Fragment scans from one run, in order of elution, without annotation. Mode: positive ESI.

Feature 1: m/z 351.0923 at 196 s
mz,intensity
90.9771,100
283.1052,80
305.0877,31

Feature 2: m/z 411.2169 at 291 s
mz,intensity
144.0807,39
268.1442,100
411.2176,98

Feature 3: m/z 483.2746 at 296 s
mz,intensity
114.0230,2
124.0995,4
143.0736,3
144.0807,59
197.1283,34
253.1567,4
254.1653,7
270.2511,2
300.0403,2
306.3673,3
340.2016,48
340.2426,2
441.3073,2
442.3018,15
483.2753,100

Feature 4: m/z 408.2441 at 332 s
mz,intensity
90.9770,5
105.0703,4
144.0807,46
265.1697,91
306.3620,5
337.2533,5
354.2786,4
408.2430,100

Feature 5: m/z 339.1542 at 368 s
mz,intensity
90.9770,11
144.0804,10
182.8110,6
306.3412,14
339.1536,100

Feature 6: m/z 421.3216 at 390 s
mz,intensity
85.1017,53
86.1050,24
127.1481,4
149.0232,100
150.0266,80
151.0282,38

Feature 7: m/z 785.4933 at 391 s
mz,intensity
130.0006,3
144.0806,48
149.0241,4
207.1857,20
211.8043,3
350.2565,5
478.4095,4
499.3535,31
642.4259,30
785.5001,100

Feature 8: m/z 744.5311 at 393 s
mz,intensity
96.0813,4
144.0807,35
186.0913,3
239.1544,12
281.1646,100

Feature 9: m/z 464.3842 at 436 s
mz,intensity
85.1017,11
127.1117,5
149.0233,100
167.0338,16

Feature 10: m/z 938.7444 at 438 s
mz,intensity
85.1017,11
141.1639,4
149.0233,100
167.0338,28
307.1896,6
447.3467,3

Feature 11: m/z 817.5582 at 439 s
mz,intensity
189.0157,5
329.1722,13
371.2190,55
469.3285,100

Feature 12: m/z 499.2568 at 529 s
mz,intensity
80.9484,100
90.9770,9
158.9636,10
226.9517,11
282.2269,4
306.1216,4
306.2613,10
306.2901,10
441.2976,75

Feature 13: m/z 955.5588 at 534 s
mz,intensity
87.0439,6
90.9770,7
94.0313,5
216.9222,6
226.9513,10
303.8926,5
306.2189,7
306.2519,10
306.2796,13
306.3085,10
404.8892,5
405.4267,7
428.7676,6
578.4816,6
645.3434,23
760.1232,7
887.4136,8
887.5693,100

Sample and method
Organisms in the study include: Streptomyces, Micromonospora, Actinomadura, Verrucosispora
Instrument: Q Exactive
Sample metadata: strain: PTE-083; time: 7 days; method: Q Exactive, C18, positive mode; material: bacterial culture crude extract; medium: medium A1; extract: ethyl acetate
Title: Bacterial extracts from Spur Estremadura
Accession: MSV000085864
